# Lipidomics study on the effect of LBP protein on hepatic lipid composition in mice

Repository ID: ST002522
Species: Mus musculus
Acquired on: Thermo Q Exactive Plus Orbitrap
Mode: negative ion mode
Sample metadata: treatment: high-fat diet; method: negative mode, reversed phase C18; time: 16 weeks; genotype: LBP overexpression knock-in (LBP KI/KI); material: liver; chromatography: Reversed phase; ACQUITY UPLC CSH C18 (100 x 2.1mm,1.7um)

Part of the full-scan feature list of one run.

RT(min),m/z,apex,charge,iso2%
4.34,498.846,6.4e4,-,-
4.34,379.919,6.1e4,-,-
4.34,332.858,4.5e4,-,-
4.36,524.846,1.6e5,-,-
4.36,310.856,5.4e4,-,-
4.36,518.829,4.5e4,-,-
4.38,430.859,5.0e4,-,-
4.38,365.882,4.9e4,-,-
4.40,316.885,8.7e4,-,-
4.45,472.831,2.6e5,-,-
4.45,388.871,2.4e5,-,-
4.45,456.859,2.0e5,-,-
4.45,540.818,1.2e5,-,-
4.45,307.854,1.2e5,-,-
4.45,466.814,9.9e4,-,-
4.45,534.801,8.8e4,-,-
4.45,340.833,8.8e4,-,-
4.45,390.868,8.0e4,-,-
4.45,232.930,6.9e4,-,-
4.45,252.776,6.8e4,-,-
4.45,361.887,5.9e4,-,-
4.45,417.852,4.9e4,-,-
4.45,375.841,4.9e4,-,-
4.45,443.828,4.2e4,-,-
4.45,497.862,4.1e4,-,-
4.45,233.929,3.9e4,-,-
4.45,324.922,3.8e4,-,-
4.45,245.969,3.7e4,-,-
4.50,339.252,4.9e4,-,-
4.52,508.337,7.9e4,1,-
4.52,356.920,7.4e4,-,-
4.52,654.803,4.8e4,-,-
4.52,638.830,4.7e4,-,-
4.52,215.067,4.1e4,-,-
4.54,586.816,5.8e4,-,-
4.54,215.024,4.4e4,-,-
4.56,442.164,5.6e4,-,-
4.56,491.170,4.6e4,-,-
4.56,236.104,4.3e4,-,-
4.59,441.188,7.2e4,-,-
4.59,712.834,5.5e4,-,-
4.59,467.187,5.0e4,-,-
4.61,255.231,2.7e5,1,-
4.61,517.169,5.0e4,-,-
4.63,467.317,8.5e4,1,-
4.63,344.133,4.7e4,-,-
4.65,570.843,5.8e4,-,-
4.65,434.869,3.6e4,-,-
4.68,372.899,2.0e5,-,-
4.68,452.860,5.6e4,-,-
4.68,433.869,4.5e4,-,-
4.68,264.871,4.0e4,-,-
4.70,298.909,3.6e4,-,-
4.70,269.138,3.5e4,-,-
4.74,550.861,6.4e4,-,-
4.74,492.896,5.4e4,-,-
4.74,272.897,3.7e4,-,-
4.76,543.184,4.6e4,-,-
4.76,582.810,3.7e4,-,-
4.79,467.203,7.2e4,-,-
4.79,482.873,5.4e4,-,-
4.79,517.185,4.7e4,-,-
4.79,289.883,4.5e4,-,-
4.79,656.820,3.8e4,-,-
4.81,440.886,2.6e5,-,-
4.81,508.873,2.1e5,-,-
4.81,592.834,1.2e5,-,-
4.81,502.855,5.4e4,-,-
4.81,493.203,5.2e4,-,-
4.81,650.801,4.6e4,-,-
4.81,214.951,3.8e4,-,-
4.81,294.177,3.7e4,-,-
4.81,612.831,3.6e4,-,-
4.83,576.861,1.6e5,-,-
4.83,897.484,4.3e4,-,-
4.85,644.847,9.2e4,-,-
4.85,618.848,5.6e4,-,-
4.85,330.919,5.1e4,-,-
4.88,414.887,5.5e4,-,-
4.90,400.845,5.3e4,-,-
4.92,508.353,8.0e4,1,-
4.99,588.834,3.9e4,-,-
5.01,429.874,4.1e4,-,-
5.01,253.963,3.5e4,-,-
5.10,370.276,5.3e4,-,-
5.15,248.898,1.2e5,-,-
5.15,560.882,5.0e4,-,-
5.17,264.933,3.5e4,-,-
5.19,728.808,4.6e4,-,-
5.19,255.195,3.6e4,-,-
5.22,336.857,6.4e4,-,-
5.22,293.210,3.9e4,-,-
5.22,582.808,3.7e4,-,-
5.24,945.483,1.2e5,1,-
5.26,736.515,1.8e5,1,-
5.26,1013.470,3.9e4,1,-
5.28,608.806,4.3e4,-,-
5.28,262.767,4.3e4,-,-
5.31,494.614,4.2e4,-,-
5.33,341.304,1.9e5,1,-
5.39,494.358,4.7e4,-,-
5.42,215.024,4.3e4,-,-
5.42,520.849,3.6e4,-,-
5.48,512.875,3.8e4,-,-
5.51,570.446,1.4e5,1,-
5.51,215.067,4.2e4,-,-
5.53,543.426,1.9e5,1,28
5.53,588.688,5.8e4,-,-
5.53,536.819,3.9e4,-,-
5.55,520.832,4.3e4,-,-
5.57,514.816,3.8e4,-,-
5.60,492.614,4.8e4,-,-
5.60,447.906,4.2e4,-,-
5.60,428.959,3.6e4,-,-
5.62,232.913,5.6e4,-,-
5.62,949.517,4.0e4,-,-
5.71,219.844,3.6e4,-,-
5.73,815.482,4.9e4,-,-
5.73,301.545,3.8e4,-,-
5.75,214.992,4.9e4,-,-
5.75,588.822,3.7e4,-,-
5.77,264.933,3.9e4,-,-
5.82,276.797,1.3e5,-,-
5.84,404.927,3.9e4,-,-
5.84,653.460,3.9e4,-,-
5.87,336.857,1.2e5,-,-
5.87,239.948,9.8e4,-,-
5.87,225.896,9.1e4,-,-
5.87,300.900,6.4e4,-,-
5.87,590.443,4.8e4,-,-
5.87,250.979,4.1e4,-,-
5.87,307.854,3.9e4,-,-
5.87,271.005,3.5e4,-,-
5.87,486.349,3.5e4,-,-
5.87,260.770,3.5e4,-,-
5.89,729.174,6.3e4,-,-
5.91,933.486,9.6e4,1,-
5.93,494.614,4.0e4,-,-
5.93,380.712,4.0e4,-,-
5.93,582.805,3.8e4,-,-
5.96,834.546,1.1e5,1,-
5.96,214.951,4.4e4,-,-
6.00,360.972,4.8e4,-,-
6.00,222.982,4.7e4,-,-
6.00,527.392,3.6e4,-,-
6.04,231.870,4.2e4,-,-
6.04,515.893,3.9e4,-,-
6.11,791.483,9.7e4,1,-
6.11,858.545,5.2e4,-,-
6.11,673.389,4.9e4,-,-
6.11,214.950,4.5e4,-,-
6.11,275.148,3.7e4,-,-
6.11,501.857,3.7e4,-,-
6.11,506.859,3.7e4,-,-
6.14,660.820,7.2e4,-,-
6.14,447.906,3.7e4,-,-
6.16,718.786,3.9e4,-,-
6.18,332.920,7.4e4,-,-
6.18,925.515,6.0e4,-,-
6.18,520.848,4.1e4,-,-
6.20,376.901,5.9e4,-,-
6.20,240.927,4.2e4,-,-
6.22,254.915,1.7e5,-,-
6.22,560.883,3.9e4,-,-
6.22,770.795,3.6e4,-,-
6.25,901.539,6.9e4,-,-
6.25,634.821,5.7e4,-,-
6.25,545.200,4.9e4,-,-
6.25,217.106,4.4e4,-,-
6.25,917.534,3.8e4,-,-
6.25,225.148,3.8e4,-,-
6.25,335.059,3.6e4,-,-
6.27,283.262,1.6e5,1,-
6.27,491.356,8.2e4,-,-
6.27,913.579,8.0e4,-,-
6.27,867.513,6.5e4,-,-
6.27,253.143,4.0e4,-,-
6.27,344.133,3.8e4,-,-
6.29,915.594,1.4e5,1,-
6.29,951.572,1.0e5,1,-
6.29,961.600,9.6e4,1,-
6.29,460.327,4.1e4,-,-
6.29,299.184,4.1e4,-,-
6.34,560.432,1.4e5,-,-
6.34,368.887,1.2e5,-,-
6.36,885.485,8.8e4,1,-
6.36,400.907,8.7e4,-,-
6.36,316.873,6.5e4,-,-
6.36,953.476,5.9e4,-,-
6.36,215.024,4.6e4,-,-
6.36,507.873,4.5e4,-,-
6.36,767.482,4.3e4,-,-
6.36,395.906,4.0e4,-,-
6.36,453.923,3.7e4,-,-
6.40,384.872,7.8e4,-,-
6.40,923.501,7.5e4,1,-
6.40,588.834,4.4e4,-,-
6.40,271.153,3.7e4,-,-
6.40,215.067,3.6e4,-,-
6.40,511.850,3.6e4,-,-
